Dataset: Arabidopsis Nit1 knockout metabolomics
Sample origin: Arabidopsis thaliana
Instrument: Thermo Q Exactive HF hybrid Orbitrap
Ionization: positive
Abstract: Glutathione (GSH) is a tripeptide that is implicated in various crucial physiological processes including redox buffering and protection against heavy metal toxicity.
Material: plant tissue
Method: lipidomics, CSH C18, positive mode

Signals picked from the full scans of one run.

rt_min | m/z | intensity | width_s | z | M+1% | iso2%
3.36 | 401.342 | 2.0e6 | 2 | 1 | 35 | -
3.36 | 413.342 | 1.4e6 | 2 | 1 | 33 | -
3.36 | 214.101 | 1.2e6 | 11 | - | - | -
3.36 | 312.326 | 1.0e6 | 2 | 1 | 21 | -
3.37 | 818.475 | 2.3e6 | 4 | 1 | 27 | 6
3.37 | 1007.556 | 8.9e5 | 2 | 1 | 48 | 21
3.37 | 1002.600 | 4.5e5 | 3 | 1 | 55 | -
3.38 | 301.141 | 4.1e6 | 7 | 1 | 18 | -
3.38 | 324.217 | 2.2e6 | 8 | 1 | 20 | -
3.38 | 802.561 | 5.8e5 | 2 | 1 | 49 | -
3.38 | 615.425 | 4.9e5 | 2 | - | - | -
3.39 | 420.773 | 4.3e5 | 3 | 2 | 48 | -
3.39 | 876.574 | 1.4e6 | 2 | 1 | 47 | -
3.39 | 814.558 | 1.2e6 | 8 | 1 | 47 | -
3.39 | 840.540 | 1.2e6 | 4 | 1 | 48 | 14
3.39 | 799.569 | 1.1e6 | 5 | 1 | 26 | -
3.39 | 836.581 | 9.0e5 | 3 | 1 | 52 | -
3.39 | 686.477 | 6.8e5 | 2 | 1 | 49 | -
3.39 | 828.576 | 6.4e5 | 3 | 1 | 54 | -
3.39 | 820.548 | 5.7e5 | 4 | 1 | 42 | -
3.39 | 703.509 | 4.6e5 | 3 | 2 | 59 | -
3.40 | 427.799 | 1.3e6 | 3 | 2 | 57 | -
3.40 | 765.456 | 8.6e5 | 3 | 1 | 47 | -
3.41 | 681.495 | 5.4e5 | 2 | 2 | 47 | -
3.42 | 606.469 | 3.2e6 | 2 | 2 | 69 | -
3.42 | 846.513 | 8.6e5 | 2 | 1 | 46 | -
3.42 | 583.415 | 8.5e5 | 3 | - | - | -
3.42 | 776.508 | 7.0e5 | 2 | - | - | -
3.42 | 851.469 | 6.3e5 | 2 | 1 | 44 | -
3.42 | 659.482 | 6.3e5 | 2 | 2 | 78 | -
3.42 | 569.458 | 5.3e5 | 2 | - | - | -
3.42 | 312.326 | 4.7e5 | 3 | - | - | -
3.43 | 830.510 | 1.0e6 | 2 | 1 | 67 | 28
3.43 | 772.549 | 3.5e6 | 3 | 1 | 43 | 11
3.43 | 637.469 | 8.0e5 | 1 | 2 | 47 | -
3.43 | 1007.555 | 6.6e5 | 3 | - | - | -
3.43 | 434.807 | 5.5e5 | 5 | 2 | 55 | -
3.43 | 258.098 | 5.4e5 | 10 | - | - | -
3.43 | 900.596 | 4.8e5 | 2 | 1 | 71 | -
3.44 | 784.558 | 3.3e6 | 2 | 1 | 52 | 12
3.44 | 796.550 | 2.7e6 | 3 | 1 | 45 | -
3.44 | 850.596 | 2.0e6 | 3 | 1 | 55 | 18
3.44 | 822.565 | 1.9e6 | 4 | 1 | 47 | 18
3.44 | 876.635 | 1.6e6 | 2 | - | - | -
3.44 | 587.467 | 1.5e6 | 2 | 1 | 42 | -
3.44 | 875.631 | 1.4e6 | 3 | - | - | -
3.44 | 462.343 | 1.4e6 | 2 | - | - | -
3.44 | 442.804 | 1.0e6 | 3 | 2 | 32 | -
3.44 | 209.081 | 9.6e5 | 3 | - | - | -
3.44 | 128.062 | 8.1e5 | 3 | - | - | -
3.44 | 730.467 | 8.1e5 | 2 | - | - | -
3.44 | 267.211 | 6.9e5 | 2 | - | - | -
3.44 | 767.530 | 5.8e5 | 2 | - | - | -
3.44 | 193.159 | 5.2e5 | 3 | - | - | -
3.44 | 219.174 | 5.1e5 | 2 | - | - | -
3.45 | 533.414 | 4.3e6 | 2 | 1 | 45 | -
3.45 | 591.417 | 3.8e6 | 3 | 2 | 59 | -
3.45 | 459.362 | 3.7e6 | 2 | 1 | 30 | -
3.45 | 137.854 | 3.6e6 | 2 | - | - | -
3.45 | 345.258 | 2.5e6 | 2 | 1 | 34 | -
3.45 | 549.411 | 2.4e6 | 3 | 1 | 56 | -
3.45 | 137.857 | 2.4e6 | 2 | - | - | -
3.45 | 167.034 | 2.3e6 | 2 | - | - | -
3.45 | 307.242 | 2.3e6 | 2 | - | - | -
3.45 | 788.544 | 1.8e6 | 2 | 1 | 38 | -
3.45 | 429.316 | 1.7e6 | 3 | 1 | 42 | -
3.45 | 138.104 | 1.5e6 | 2 | - | - | -
3.45 | 261.149 | 1.4e6 | 2 | - | - | -
3.45 | 175.148 | 1.3e6 | 2 | - | - | -
3.45 | 411.786 | 1.1e6 | 5 | 2 | 54 | -
3.45 | 138.108 | 1.0e6 | 2 | - | - | -
3.45 | 191.070 | 9.3e5 | 3 | - | - | -
3.45 | 1119.854 | 8.5e5 | 2 | - | - | -
3.45 | 425.295 | 7.9e5 | 4 | - | - | -
3.45 | 135.117 | 7.1e5 | 2 | - | - | -
3.45 | 145.101 | 6.9e5 | 2 | - | - | -
3.45 | 350.255 | 6.9e5 | 35 | - | - | -
3.45 | 333.258 | 6.3e5 | 2 | - | - | -
3.45 | 321.258 | 6.3e5 | 2 | - | - | -
3.45 | 615.457 | 5.6e5 | 2 | - | - | -
3.45 | 495.362 | 4.8e5 | 3 | - | - | -
3.45 | 285.222 | 4.4e5 | 3 | - | - | -
3.45 | 492.405 | 2.6e6 | 2 | 1 | 32 | -
3.45 | 627.477 | 1.5e6 | 2 | 1 | 34 | -
3.45 | 471.363 | 1.2e6 | 2 | 1 | 20 | -
3.45 | 121.029 | 1.2e6 | 2 | - | - | -
3.45 | 464.373 | 1.1e6 | 2 | - | - | -
3.45 | 435.322 | 1.0e6 | 3 | 1 | 30 | -
3.45 | 803.543 | 7.9e5 | 1 | - | - | -
3.45 | 459.322 | 5.1e5 | 2 | - | - | -
3.45 | 953.582 | 4.8e5 | 3 | - | - | -
3.45 | 450.359 | 4.6e5 | 2 | - | - | -
3.46 | 834.527 | 1.1e6 | 2 | 1 | 52 | -
3.46 | 794.534 | 1.1e6 | 5 | 1 | 63 | -
3.46 | 341.284 | 7.3e5 | 2 | - | - | -
3.47 | 406.776 | 1.1e6 | 2 | - | - | -
3.47 | 217.089 | 9.1e5 | 37 | - | - | -
3.47 | 811.498 | 5.3e5 | 3 | - | - | -
3.48 | 259.191 | 1.1e6 | 2 | - | - | -
3.48 | 424.794 | 1.1e6 | 5 | 1 | 28 | -
3.48 | 571.430 | 8.3e5 | 2 | 2 | 47 | -
3.48 | 416.374 | 3.2e6 | 2 | - | - | -
3.48 | 635.490 | 2.7e6 | 3 | 2 | 65 | -
3.48 | 798.564 | 2.2e6 | 3 | 1 | 48 | -
3.48 | 458.421 | 2.1e6 | 2 | 1 | 27 | -
3.48 | 770.533 | 1.9e6 | 3 | 1 | 47 | -
3.48 | 883.462 | 8.0e5 | 3 | 1 | 35 | -
3.48 | 724.491 | 6.4e5 | 2 | - | - | -
3.48 | 242.121 | 5.7e5 | 24 | - | - | -
3.48 | 354.337 | 5.7e5 | 2 | - | - | -
3.48 | 824.540 | 5.4e5 | 2 | - | - | -
3.49 | 861.480 | 3.0e6 | 3 | 1 | 51 | 19
3.49 | 848.581 | 2.4e6 | 3 | 1 | 56 | -
3.49 | 782.541 | 2.0e6 | 3 | 1 | 52 | -
3.49 | 850.595 | 1.4e6 | 3 | - | - | -
3.49 | 550.417 | 1.1e6 | 2 | - | - | -
3.49 | 774.528 | 7.5e5 | 2 | 1 | 74 | -
3.49 | 762.517 | 6.6e5 | 2 | - | - | -
3.49 | 614.492 | 5.6e5 | 3 | 1 | 35 | -
3.49 | 214.127 | 5.5e5 | 2 | - | - | -
3.49 | 826.567 | 5.0e5 | 2 | 1 | 63 | 22
3.49 | 587.438 | 5.0e5 | 3 | - | - | -
3.50 | 855.503 | 2.8e6 | 2 | - | - | -
3.50 | 200.074 | 7.8e5 | 52 | - | - | -
3.50 | 823.569 | 7.3e5 | 3 | - | - | -
3.50 | 712.492 | 5.9e5 | 2 | - | - | -
3.50 | 348.326 | 5.5e5 | 2 | - | - | -
3.50 | 613.483 | 5.4e5 | 3 | - | - | -
3.50 | 713.496 | 4.6e5 | 2 | - | - | -
3.50 | 756.517 | 4.2e5 | 2 | - | - | -
3.50 | 796.550 | 2.5e6 | 3 | 1 | 55 | -
3.50 | 443.389 | 1.6e6 | 2 | 1 | 30 | -
3.50 | 877.486 | 7.5e5 | 3 | 1 | 56 | -
3.50 | 413.783 | 6.4e5 | 3 | 2 | 54 | -
3.50 | 754.502 | 6.2e5 | 3 | 1 | 39 | -
3.50 | 421.781 | 5.5e5 | 3 | 2 | 52 | -
3.50 | 527.403 | 4.4e5 | 2 | - | - | -
3.51 | 774.565 | 4.3e6 | 2 | 1 | 44 | 15
3.51 | 688.500 | 2.9e6 | 2 | 1 | 37 | -
3.51 | 593.457 | 2.2e6 | 2 | 1 | 43 | -
3.51 | 816.538 | 1.4e6 | 3 | 1 | 40 | -
3.51 | 765.471 | 1.3e6 | 2 | 1 | 37 | 20
3.51 | 306.279 | 1.2e6 | 2 | 1 | 21 | -
3.51 | 806.535 | 1.2e6 | 7 | 1 | 61 | -
3.51 | 584.422 | 8.6e5 | 4 | - | - | -
3.51 | 824.580 | 6.8e5 | 3 | 1 | 41 | -
3.51 | 307.227 | 4.5e5 | 2 | - | - | -
3.52 | 557.421 | 3.0e6 | 2 | 1 | 40 | -
3.52 | 832.571 | 1.9e6 | 3 | 1 | 51 | -
3.52 | 764.533 | 1.9e6 | 2 | 1 | 43 | -
3.52 | 337.274 | 1.6e6 | 2 | 1 | 23 | -
3.52 | 335.258 | 1.5e6 | 2 | 1 | 22 | -
3.52 | 298.311 | 1.2e6 | 2 | 1 | 16 | -
3.52 | 304.264 | 1.2e6 | 2 | - | - | -
3.52 | 693.456 | 1.1e6 | 2 | 1 | 48 | -
3.52 | 787.452 | 1.0e6 | 2 | - | - | -
3.52 | 755.535 | 9.2e5 | 3 | - | - | -
3.52 | 836.583 | 8.5e5 | 4 | 1 | 55 | 9
3.52 | 720.498 | 7.6e5 | 2 | - | - | -
3.52 | 757.430 | 7.1e5 | 2 | - | - | -
3.52 | 815.526 | 6.4e5 | 3 | - | - | -
3.52 | 721.501 | 5.8e5 | 2 | - | - | -
3.52 | 403.771 | 5.8e5 | 6 | - | - | -
3.52 | 477.410 | 5.3e5 | 2 | - | - | -
3.52 | 408.774 | 4.3e5 | 3 | - | - | -
3.52 | 415.357 | 4.4e6 | 2 | 1 | 29 | 5
3.52 | 163.133 | 1.6e6 | 27 | - | - | -
3.52 | 505.390 | 4.9e5 | 3 | 2 | 66 | -
3.53 | 312.326 | 9.7e5 | 2 | - | - | -
3.54 | 301.141 | 2.7e6 | 3 | 1 | 20 | -
3.54 | 413.267 | 2.2e6 | 3 | 1 | 28 | -
3.54 | 813.513 | 1.8e6 | 3 | 1 | 58 | -
3.54 | 368.425 | 6.7e5 | 2 | - | - | -
3.54 | 780.481 | 5.9e5 | 2 | 1 | 53 | -
3.54 | 800.581 | 5.0e5 | 6 | 1 | 50 | -
3.54 | 325.221 | 4.4e5 | 5 | - | - | -
3.55 | 819.487 | 5.2e5 | 2 | - | - | -
3.56 | 884.602 | 2.7e6 | 4 | 1 | 56 | 18
3.56 | 664.511 | 2.1e6 | 3 | 2 | 73 | -
3.56 | 479.374 | 1.0e6 | 3 | 1 | 35 | -
3.56 | 187.623 | 8.5e5 | 2 | - | - | -
3.56 | 770.533 | 6.7e5 | 3 | 1 | 57 | -
3.56 | 187.629 | 5.5e5 | 2 | - | - | -
3.56 | 409.379 | 5.4e5 | 2 | - | - | -
3.56 | 228.196 | 5.1e5 | 3 | - | - | -
3.56 | 856.607 | 1.1e6 | 3 | - | - | -
3.56 | 214.102 | 1.0e6 | 12 | - | - | -
3.56 | 421.311 | 5.2e5 | 2 | - | - | -
3.57 | 772.549 | 8.9e5 | 3 | 1 | 37 | -
3.57 | 834.550 | 5.6e5 | 4 | 1 | 55 | -
3.57 | 420.773 | 4.8e5 | 2 | 2 | 31 | -
3.58 | 231.642 | 1.6e6 | 2 | 2 | 17 | -
3.58 | 335.258 | 1.5e6 | 2 | - | - | -
3.58 | 307.227 | 1.1e6 | 2 | - | - | -
3.58 | 954.616 | 1.1e6 | 3 | 1 | 59 | 22
3.58 | 231.649 | 1.0e6 | 2 | - | - | -
3.58 | 231.893 | 8.7e5 | 2 | - | - | -
3.58 | 816.539 | 8.5e5 | 3 | - | - | -
3.58 | 567.441 | 7.9e5 | 2 | - | - | -
3.58 | 231.900 | 5.1e5 | 2 | - | - | -
3.58 | 747.504 | 4.6e5 | 2 | - | - | -
3.58 | 828.539 | 3.3e6 | 3 | 1 | 52 | 13
3.58 | 947.514 | 1.1e6 | 3 | 1 | 55 | 21
3.58 | 408.773 | 9.7e5 | 3 | 2 | 36 | -
3.58 | 232.881 | 6.3e5 | 3 | 2 | 18 | -
3.58 | 782.534 | 6.2e5 | 3 | 1 | 52 | -
3.59 | 364.358 | 2.0e6 | 2 | 1 | 33 | -
3.59 | 494.384 | 1.9e6 | 2 | 1 | 30 | -
3.59 | 160.076 | 7.0e5 | 2 | - | - | -
3.59 | 788.545 | 6.3e5 | 2 | 1 | 36 | -
3.59 | 800.544 | 6.2e5 | 3 | 1 | 57 | -
3.59 | 812.580 | 5.1e5 | 3 | 1 | 63 | -
3.59 | 191.071 | 4.4e5 | 4 | - | - | -
3.60 | 812.505 | 1.3e6 | 2 | 1 | 53 | -
3.60 | 700.492 | 5.5e5 | 2 | - | - | -
3.61 | 473.318 | 1.6e6 | 2 | 1 | 30 | -
3.61 | 415.799 | 7.0e5 | 2 | - | - | -
3.61 | 852.572 | 4.4e5 | 2 | 1 | 38 | -
3.61 | 413.267 | 2.2e6 | 5 | 1 | 26 | -
3.61 | 819.488 | 6.7e5 | 2 | 1 | 46 | -
3.61 | 776.524 | 6.6e5 | 2 | 1 | 47 | -
3.61 | 302.145 | 5.3e5 | 5 | - | - | -
3.61 | 325.221 | 5.2e5 | 6 | - | - | -
3.61 | 280.264 | 5.0e5 | 2 | - | - | -
3.61 | 791.564 | 4.4e5 | 4 | 1 | 34 | -
3.62 | 784.514 | 3.6e6 | 2 | 1 | 50 | 10
3.62 | 774.565 | 3.5e6 | 2 | 1 | 48 | 12
3.62 | 597.413 | 3.3e6 | 3 | 1 | 36 | 7
3.62 | 595.473 | 2.1e6 | 2 | 1 | 40 | -
3.62 | 395.368 | 1.6e6 | 2 | 1 | 32 | -
3.62 | 789.469 | 1.6e6 | 2 | 1 | 59 | 13
3.62 | 592.458 | 1.4e6 | 2 | 1 | 39 | -
3.62 | 131.163 | 1.1e6 | 20 | - | - | -
3.62 | 796.548 | 7.9e5 | 2 | 1 | 41 | -
3.62 | 551.393 | 7.5e5 | 2 | 1 | 29 | -
3.62 | 567.421 | 6.0e5 | 3 | - | - | -
3.62 | 546.437 | 5.8e5 | 4 | 1 | 35 | -
3.62 | 1171.838 | 5.4e5 | 2 | 1 | 93 | -
3.62 | 437.346 | 5.2e5 | 5 | 1 | 12 | -
3.62 | 756.554 | 4.3e5 | 2 | - | - | -
3.62 | 665.401 | 4.2e5 | 2 | - | - | -
3.63 | 845.503 | 4.2e6 | 2 | 1 | 48 | 17
3.63 | 842.555 | 3.0e6 | 4 | 1 | 52 | 14
3.63 | 806.508 | 2.9e6 | 2 | 1 | 46 | 13
3.63 | 840.548 | 2.2e6 | 2 | 1 | 56 | -
3.63 | 693.532 | 1.9e6 | 3 | 2 | 69 | -
3.63 | 694.503 | 1.1e6 | 2 | 1 | 50 | -
3.63 | 814.562 | 9.9e5 | 3 | 1 | 46 | -
3.63 | 856.607 | 9.3e5 | 3 | 1 | 58 | 19
3.63 | 463.379 | 8.6e5 | 2 | - | - | -
3.63 | 811.461 | 7.1e5 | 2 | 1 | 55 | 19
3.63 | 864.537 | 5.5e5 | 3 | 1 | 59 | -
3.64 | 312.326 | 4.6e6 | 2 | 1 | 22 | -
3.64 | 301.141 | 2.7e6 | 5 | - | - | -
3.64 | 617.442 | 2.0e6 | 2 | 1 | 41 | 9
3.64 | 708.461 | 1.6e6 | 2 | 1 | 44 | -
3.64 | 657.435 | 1.6e6 | 2 | 1 | 35 | 9
3.64 | 555.366 | 4.5e5 | 2 | - | - | -
3.64 | 324.217 | 2.4e6 | 17 | - | - | -
3.64 | 533.384 | 1.2e6 | 2 | 1 | 40 | -
3.64 | 826.596 | 8.5e5 | 5 | 1 | 41 | -
3.64 | 430.804 | 5.5e5 | 3 | 2 | 34 | -
3.64 | 955.594 | 4.7e5 | 4 | - | - | -
3.65 | 141.001 | 3.6e6 | 18 | - | - | -
3.65 | 762.516 | 3.2e6 | 3 | 1 | 47 | -
3.65 | 214.078 | 1.2e6 | 16 | - | - | -
3.65 | 216.095 | 9.4e5 | 16 | - | - | -
3.65 | 228.105 | 4.5e5 | 17 | - | - | -
3.66 | 680.511 | 5.0e5 | 3 | 1 | 46 | -
3.67 | 545.457 | 1.8e6 | 3 | 1 | 33 | -
3.67 | 822.514 | 1.0e6 | 3 | 1 | 54 | -
3.67 | 827.469 | 8.9e5 | 2 | 1 | 48 | -
3.67 | 805.488 | 6.0e5 | 2 | - | - | -
3.67 | 772.549 | 4.0e6 | 3 | 1 | 48 | -
3.67 | 675.677 | 3.2e6 | 2 | 1 | 51 | -
3.67 | 810.527 | 2.8e6 | 3 | 1 | 50 | 16
3.67 | 832.526 | 2.2e6 | 3 | 1 | 47 | 18
3.67 | 770.534 | 1.5e6 | 3 | 1 | 58 | -
3.67 | 950.636 | 1.5e6 | 2 | 1 | 65 | -
3.67 | 688.492 | 1.5e6 | 2 | 1 | 39 | 10
3.67 | 776.524 | 1.3e6 | 3 | 1 | 61 | -
3.67 | 394.776 | 1.0e6 | 3 | 2 | 54 | -
3.67 | 794.533 | 8.3e5 | 4 | 1 | 53 | -
3.67 | 383.400 | 7.3e5 | 2 | 1 | 25 | -
3.67 | 476.330 | 6.4e5 | 2 | - | - | -
3.67 | 837.480 | 5.6e5 | 2 | 1 | 59 | -
3.67 | 479.374 | 5.3e5 | 2 | 1 | 37 | -
3.68 | 360.324 | 4.4e6 | 2 | 1 | 22 | -
3.68 | 382.380 | 5.5e5 | 2 | - | - | -
3.68 | 831.503 | 4.2e5 | 3 | - | - | -
3.69 | 774.565 | 4.3e6 | 2 | 1 | 45 | 21
3.69 | 820.550 | 3.7e6 | 3 | 1 | 44 | 19
3.69 | 236.168 | 1.9e6 | 58 | - | - | -
3.69 | 410.778 | 1.8e6 | 3 | 2 | 51 | -
3.69 | 571.473 | 1.4e6 | 3 | 1 | 44 | 6
3.69 | 722.553 | 1.2e6 | 3 | 2 | 87 | -
3.69 | 571.436 | 1.2e6 | 2 | 1 | 38 | -
3.69 | 848.530 | 1.2e6 | 3 | 1 | 49 | 20
3.69 | 156.113 | 8.5e5 | 25 | - | - | -
3.69 | 853.485 | 7.8e5 | 2 | 1 | 43 | -
3.69 | 432.384 | 6.4e5 | 2 | 1 | 34 | -
3.69 | 159.011 | 5.4e5 | 24 | - | - | -
3.69 | 771.446 | 4.4e5 | 2 | - | - | -
3.70 | 786.574 | 2.7e6 | 2 | 1 | 37 | -
3.70 | 845.503 | 2.1e6 | 3 | 1 | 54 | -
3.70 | 425.802 | 2.0e6 | 4 | 2 | 58 | -
3.70 | 840.547 | 1.9e6 | 3 | 1 | 52 | -
3.70 | 957.556 | 1.7e6 | 3 | 1 | 54 | 17
3.70 | 798.565 | 1.5e6 | 5 | 1 | 42 | -
3.70 | 952.600 | 9.9e5 | 2 | 1 | 47 | -
3.70 | 796.547 | 7.3e5 | 3 | 1 | 59 | -
3.70 | 890.589 | 6.5e5 | 4 | 1 | 60 | -
3.70 | 800.543 | 5.8e5 | 2 | 1 | 54 | -
3.70 | 607.495 | 5.6e5 | 2 | 1 | 45 | -
3.70 | 769.546 | 4.7e5 | 2 | - | - | -
3.70 | 413.378 | 4.2e5 | 3 | - | - | -
3.70 | 783.479 | 3.9e6 | 3 | 1 | 38 | 13
3.70 | 589.483 | 3.2e6 | 2 | 1 | 41 | 9
3.70 | 778.523 | 2.6e6 | 3 | 1 | 48 | 13
3.70 | 834.551 | 1.6e6 | 2 | 1 | 43 | 21
3.70 | 395.367 | 1.6e6 | 3 | 1 | 23 | -
3.70 | 714.508 | 9.8e5 | 4 | 1 | 55 | -
3.70 | 805.460 | 8.9e5 | 2 | 1 | 48 | -
3.70 | 569.457 | 6.8e5 | 4 | 1 | 37 | -
3.70 | 763.454 | 5.7e5 | 4 | 1 | 40 | -
3.70 | 782.536 | 5.5e5 | 6 | 1 | 42 | -
3.70 | 824.581 | 4.9e5 | 5 | 1 | 50 | -
3.70 | 801.459 | 4.6e5 | 6 | - | - | -
3.71 | 758.499 | 1.3e6 | 4 | 1 | 51 | 16
3.71 | 435.347 | 9.6e5 | 2 | - | - | -
3.71 | 787.501 | 8.2e5 | 3 | - | - | -
3.71 | 793.487 | 5.2e5 | 2 | 1 | 50 | -
3.72 | 702.215 | 4.1e6 | 2 | 1 | 70 | 49
3.72 | 879.722 | 1.4e6 | 2 | - | - | -
3.72 | 451.355 | 1.0e6 | 2 | 1 | 43 | -
3.72 | 366.264 | 8.8e5 | 17 | - | - | -
3.72 | 786.506 | 7.9e5 | 2 | - | - | -
3.72 | 510.356 | 5.2e5 | 2 | 1 | 34 | -
3.72 | 816.574 | 4.5e5 | 5 | 1 | 40 | 15
3.73 | 945.556 | 3.8e6 | 2 | 1 | 60 | 19
3.73 | 130.065 | 1.8e6 | 2 | 1 | 10 | -
3.73 | 409.781 | 8.3e5 | 4 | 2 | 44 | -
3.73 | 885.478 | 6.0e5 | 2 | 1 | 64 | -
3.73 | 214.102 | 1.0e6 | 13 | - | - | -
3.73 | 401.784 | 7.8e5 | 4 | 2 | 48 | -
3.73 | 474.431 | 4.8e5 | 2 | - | - | -
3.74 | 784.550 | 4.5e6 | 4 | 1 | 51 | 10
3.74 | 940.600 | 3.1e6 | 3 | 1 | 56 | 19
3.74 | 863.496 | 2.6e6 | 3 | 1 | 49 | 16
3.74 | 505.401 | 1.1e6 | 2 | 1 | 32 | -
3.74 | 806.533 | 5.5e5 | 7 | 1 | 63 | -
3.75 | 730.503 | 1.1e6 | 2 | 1 | 48 | 16
3.75 | 403.300 | 7.8e5 | 3 | 1 | 29 | -
3.75 | 812.581 | 5.1e5 | 3 | 1 | 52 | -
3.75 | 857.519 | 4.3e6 | 3 | - | - | -
3.75 | 879.501 | 2.2e6 | 3 | 1 | 55 | 18
3.75 | 214.074 | 6.4e5 | 20 | - | - | -
3.75 | 533.414 | 5.7e5 | 3 | 1 | 42 | -
3.75 | 137.854 | 5.2e5 | 3 | - | - | -
3.76 | 389.135 | 1.3e6 | 3 | 1 | 28 | -
3.76 | 613.427 | 1.2e6 | 3 | 1 | 33 | -
3.76 | 567.421 | 1.1e6 | 4 | - | - | -
3.76 | 816.538 | 8.9e5 | 5 | 1 | 57 | -
3.76 | 751.573 | 7.8e5 | 3 | 2 | 90 | -
3.76 | 684.430 | 7.6e5 | 4 | 1 | 43 | -
3.76 | 646.444 | 7.6e5 | 2 | 1 | 39 | -
3.76 | 459.363 | 4.6e5 | 3 | - | - | -
3.77 | 767.471 | 3.1e6 | 3 | 1 | 46 | -
3.77 | 772.550 | 2.3e6 | 3 | 1 | 57 | -
3.77 | 726.508 | 1.8e6 | 3 | 1 | 55 | -
3.77 | 409.329 | 1.8e6 | 2 | 1 | 20 | -
3.77 | 722.513 | 1.4e6 | 3 | 1 | 51 | -
3.77 | 860.601 | 1.4e6 | 4 | 1 | 49 | 22
3.77 | 404.374 | 1.3e6 | 3 | 1 | 30 | -
3.77 | 757.551 | 1.1e6 | 3 | 1 | 54 | -
3.77 | 387.347 | 1.1e6 | 3 | 1 | 36 | -
3.77 | 784.512 | 1.1e6 | 2 | 1 | 46 | -
3.77 | 300.145 | 1.0e6 | 36 | - | - | -
3.77 | 776.581 | 9.8e5 | 2 | 1 | 40 | -
3.77 | 785.585 | 7.6e5 | 2 | 1 | 51 | -
3.77 | 667.432 | 7.0e5 | 3 | 1 | 42 | -
3.77 | 832.607 | 6.5e5 | 4 | 1 | 57 | -
3.77 | 595.473 | 6.1e5 | 3 | 1 | 49 | -
3.78 | 337.274 | 4.4e6 | 3 | 1 | 21 | -
3.78 | 306.279 | 3.3e6 | 3 | 1 | 21 | -
3.78 | 808.550 | 3.1e6 | 4 | 1 | 46 | 21
3.78 | 519.405 | 9.7e5 | 2 | 1 | 39 | -
3.78 | 714.507 | 6.0e5 | 3 | - | - | -
3.78 | 404.778 | 1.6e6 | 3 | 2 | 56 | -
3.78 | 776.523 | 1.2e6 | 5 | - | - | -
3.78 | 820.522 | 7.1e5 | 3 | - | - | -
3.78 | 281.165 | 6.9e5 | 35 | - | - | -
3.78 | 408.774 | 6.8e5 | 3 | 2 | 53 | -
3.78 | 188.055 | 5.4e5 | 34 | - | - | -
3.79 | 383.368 | 4.5e6 | 2 | 1 | 33 | 4
3.79 | 580.458 | 4.3e6 | 2 | 1 | 36 | 7
3.79 | 559.436 | 2.4e6 | 2 | 1 | 32 | -
3.79 | 734.498 | 5.8e5 | 3 | 1 | 55 | -
3.79 | 1147.837 | 5.3e5 | 2 | 1 | 96 | 58
3.80 | 585.412 | 3.0e6 | 3 | 1 | 37 | 9
